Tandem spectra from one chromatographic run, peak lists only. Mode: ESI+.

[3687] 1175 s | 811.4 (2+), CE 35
mass       Abundance
---------------------
666.2      0.114
666.9      0.044
680.3      0.561
722.8      0.092
723.5      0.047
728.1      0.059
736.9      1.000
738.0      0.036
788.5      0.236
793.3      0.036
794.0      0.076
802.0      0.029
1065.5     0.046
1066.5     0.069
1164.5     0.088
1165.5     0.157
1166.5     0.041
1222.5     0.083

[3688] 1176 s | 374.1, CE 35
mass       Abundance
---------------------
177.2      0.537
195.1      1.000
208.2      0.071
212.0      0.080
253.0      0.073
268.3      0.137
271.3      0.101
277.3      0.067
284.6      0.092
286.4      0.072
311.1      0.065
314.3      0.127
328.3      0.078
333.1      0.060
338.7      0.283
355.6      0.195
356.4      0.239
360.5      0.234

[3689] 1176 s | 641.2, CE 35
mass       Abundance
---------------------
429.4      0.027
447.2      0.116
465.2      0.070
611.0      0.026
611.7      0.024
613.3      0.032
623.2      1.000

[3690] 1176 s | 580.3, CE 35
mass       Abundance
---------------------
181.3      0.112
195.1      0.233
196.2      0.095
336.2      0.130
367.3      0.796
368.3      1.000
399.5      0.129
498.8      0.099
513.1      0.156
517.1      0.084
544.1      0.082
548.3      0.381
551.4      0.231
555.4      0.109
556.8      0.087
562.2      0.258
564.1      0.121
570.9      0.137

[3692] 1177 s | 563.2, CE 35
mass       Abundance
---------------------
210.3      0.057
268.2      0.062
362.5      0.059
370.7      0.059
391.4      0.064
400.4      0.050
431.7      0.089
440.8      0.109
449.5      0.103
475.3      0.176
483.9      0.067
498.9      0.089
531.6      0.261
533.5      1.000
534.4      0.707
541.1      0.098
546.3      0.094
553.7      0.135

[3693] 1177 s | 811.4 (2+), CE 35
mass       Abundance
---------------------
308.3      0.034
666.3      0.148
680.2      0.468
681.0      0.156
723.0      0.160
727.7      0.033
736.8      1.000
737.4      0.327
788.5      0.233
793.4      0.093
794.3      0.031
995.5      0.045
1065.6     0.047
1066.5     0.080
1164.5     0.078
1165.5     0.204
1166.6     0.068
1222.5     0.081

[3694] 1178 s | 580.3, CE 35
mass       Abundance
---------------------
195.2      0.103
295.1      0.084
333.2      0.131
335.1      0.159
336.3      0.124
349.8      0.093
367.2      0.582
368.2      1.000
413.6      0.121
449.3      0.078
467.2      0.103
483.3      0.100
497.2      0.173
530.6      0.193
548.2      0.207
551.0      0.091
555.6      0.150
562.1      0.174

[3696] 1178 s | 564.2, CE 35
mass       Abundance
---------------------
376.9      0.162
390.8      0.113
401.3      0.292
459.2      0.138
472.2      0.358
476.5      0.117
483.1      0.112
484.7      0.205
526.2      0.139
527.4      0.186
532.6      0.172
534.3      1.000
535.2      0.387
542.6      0.169
545.6      0.154
546.7      0.214
549.2      0.128
554.7      0.120

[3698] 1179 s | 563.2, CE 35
mass       Abundance
---------------------
363.0      0.092
371.1      0.094
400.5      0.251
401.5      0.055
442.5      0.109
475.1      0.068
475.8      0.051
476.4      0.074
498.0      0.060
505.4      0.056
531.6      0.141
532.5      0.100
533.5      1.000
534.5      0.303
540.3      0.077
544.3      0.066
545.3      0.142
554.9      0.113

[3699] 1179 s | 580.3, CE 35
mass       Abundance
---------------------
194.9      0.120
335.4      0.282
367.4      0.539
368.2      1.000
418.0      0.255
456.8      0.168
481.8      0.201
490.3      0.213
499.8      0.146
516.1      0.116
527.6      0.142
531.3      0.095
544.4      0.219
547.1      0.097
548.2      0.428
550.7      0.117
564.3      0.206
571.1      0.159

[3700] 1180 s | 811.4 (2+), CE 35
mass       Abundance
---------------------
665.7      0.031
666.4      0.141
671.9      0.030
679.8      0.106
680.5      0.474
722.7      0.111
723.5      0.045
728.0      0.056
736.9      1.000
737.9      0.039
788.3      0.136
788.9      0.055
793.6      0.085
1066.5     0.070
1164.6     0.063
1165.5     0.161
1166.7     0.046
1222.5     0.053

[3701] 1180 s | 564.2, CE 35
mass       Abundance
---------------------
351.1      0.084
380.9      0.089
387.1      0.083
433.4      0.211
442.6      0.083
476.3      0.170
483.7      0.093
525.2      0.209
527.2      0.091
532.1      0.172
534.2      1.000
535.1      0.840
537.4      0.215
539.3      0.086
546.2      0.328
547.4      0.138
552.2      0.122
554.4      0.127
